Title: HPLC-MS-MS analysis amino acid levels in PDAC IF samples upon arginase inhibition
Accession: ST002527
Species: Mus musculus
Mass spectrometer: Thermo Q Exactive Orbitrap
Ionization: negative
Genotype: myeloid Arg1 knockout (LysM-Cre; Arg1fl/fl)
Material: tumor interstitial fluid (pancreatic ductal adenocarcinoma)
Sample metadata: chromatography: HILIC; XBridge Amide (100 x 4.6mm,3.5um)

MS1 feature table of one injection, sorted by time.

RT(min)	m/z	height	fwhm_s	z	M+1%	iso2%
8.53	130.9573	6.5e4	19	-	-	-
8.53	203.0561	6.5e4	17	-	-	-
8.53	228.0643	5.7e4	10	-	-	-
8.55	261.1316	5.2e5	9	-	-	-
8.55	298.1145	4.2e5	7	-	-	-
8.55	89.0474	2.9e5	13	-	-	-
8.55	89.0372	2.7e5	10	-	-	-
8.55	303.1250	2.2e5	7	-	-	-
8.55	131.0593	2.0e5	10	-	-	-
8.55	114.0195	1.5e5	10	-	-	-
8.55	271.1024	1.0e5	9	-	-	-
8.55	297.1086	9.7e4	7	-	-	-
8.55	279.1563	8.7e4	6	-	-	-
8.55	243.0624	7.1e4	9	-	-	-
8.55	288.0514	6.3e4	9	-	-	-
8.55	292.0865	5.7e4	10	-	-	-
8.55	169.8774	4.4e4	17	-	-	-
8.55	116.9285	4.3e4	18	-	-	-
8.55	185.0933	3.6e4	7	-	-	-
8.58	177.0405	3.2e5	23	-	-	-
8.58	88.0188	2.2e5	10	-	-	-
8.58	249.1205	1.5e5	7	-	-	-
8.58	88.0448	1.3e5	14	-	-	-
8.58	119.0481	1.2e5	10	-	-	-
8.58	253.0565	1.1e5	6	-	-	-
8.58	168.0360	1.0e5	10	-	-	-
8.58	166.0147	9.0e4	20	-	-	-
8.58	287.0765	8.5e4	7	-	-	-
8.58	88.9374	6.7e4	11	-	-	-
8.58	95.0251	5.4e4	26	-	-	-
8.58	178.0722	5.3e4	14	-	-	-
8.60	122.0582	5.4e5	11	-	-	-
8.60	88.0437	4.8e5	7	-	-	-
8.60	72.0092	4.1e5	10	-	-	-
8.60	345.1437	3.9e5	7	-	-	-
8.60	200.0539	2.3e5	11	-	-	-
8.60	132.9957	1.9e5	10	-	-	-
8.60	88.0634	1.5e5	7	-	-	-
8.60	216.0280	1.4e5	8	-	-	-
8.60	75.0130	1.2e5	10	-	-	-
8.60	253.0501	1.2e5	10	-	-	-
8.60	125.0658	1.1e5	11	-	-	-
8.60	160.0253	1.0e5	10	-	-	-
8.60	205.0645	7.9e4	6	-	-	-
8.60	171.1029	6.5e4	71	-	-	-
8.60	221.0385	6.4e4	7	-	-	-
8.60	220.0826	5.6e4	16	-	-	-
8.60	189.0404	3.1e4	7	-	-	-
8.62	306.0766	6.6e5	13	1	10	-
8.62	346.1276	5.1e5	13	1	18	-
8.62	398.1204	1.7e5	16	-	-	-
8.62	122.0644	1.2e5	13	-	-	-
8.62	89.1983	5.5e4	37	-	-	-
8.62	288.1202	5.5e4	7	-	-	-
8.62	321.0496	5.4e4	8	-	-	-
8.65	133.0565	6.7e5	17	-	-	-
8.65	380.1648	4.9e5	8	-	-	-
8.65	133.0067	4.4e5	17	-	-	-
8.65	133.0049	2.9e5	17	-	-	-
8.65	414.0943	2.0e5	11	-	-	-
8.67	146.0388	6.4e5	7	-	-	-
8.67	164.0388	5.2e5	13	-	-	-
8.67	170.0526	4.4e5	13	-	-	-
8.67	133.1752	3.8e5	8	-	-	-
8.67	256.2363	2.8e5	131	-	-	-
8.67	132.8523	2.5e5	6	-	-	-
8.67	373.1500	1.4e5	7	-	-	-
8.67	452.1539	9.3e4	8	-	-	-
8.67	118.0569	8.5e4	8	-	-	-
8.67	118.0047	7.7e4	8	-	-	-
8.67	171.0777	7.0e4	30	-	-	-
8.67	79.0312	6.5e4	7	-	-	-
8.67	393.2779	6.2e4	33	-	-	-
8.67	91.0506	5.7e4	78	-	-	-
8.67	260.0583	5.2e4	10	-	-	-
8.67	185.0820	4.5e4	20	-	-	-
8.67	124.0517	4.2e4	11	-	-	-
8.69	146.0390	7.7e5	11	-	-	-
8.69	324.0939	7.1e5	11	1	14	-
8.69	116.0466	6.6e5	14	-	-	-
8.69	135.0312	2.6e5	17	-	-	-
8.69	390.1177	1.8e5	8	-	-	-
8.69	299.1012	9.9e4	10	-	-	-
8.69	227.2016	8.3e4	14	-	-	-
8.69	326.1109	6.1e4	26	-	-	-
8.69	239.0341	5.7e4	7	-	-	-
8.69	131.0846	5.1e4	11	-	-	-
8.72	275.0215	7.4e5	11	-	-	-
8.72	331.1278	5.1e5	10	-	-	-
8.72	409.1631	3.3e5	9	-	-	-
8.72	228.0488	3.1e5	11	-	-	-
8.72	274.0251	2.4e5	11	-	-	-
8.72	128.0297	2.1e5	6	-	-	-
8.72	112.0405	1.4e5	89	-	-	-
8.72	441.1051	1.3e5	11	-	-	-
8.72	107.0665	1.2e5	14	-	-	-
8.72	132.6982	1.1e5	14	-	-	-
8.72	329.0727	9.7e4	9	-	-	-
8.72	244.0139	9.6e4	11	-	-	-
8.72	425.1310	9.3e4	6	-	-	-
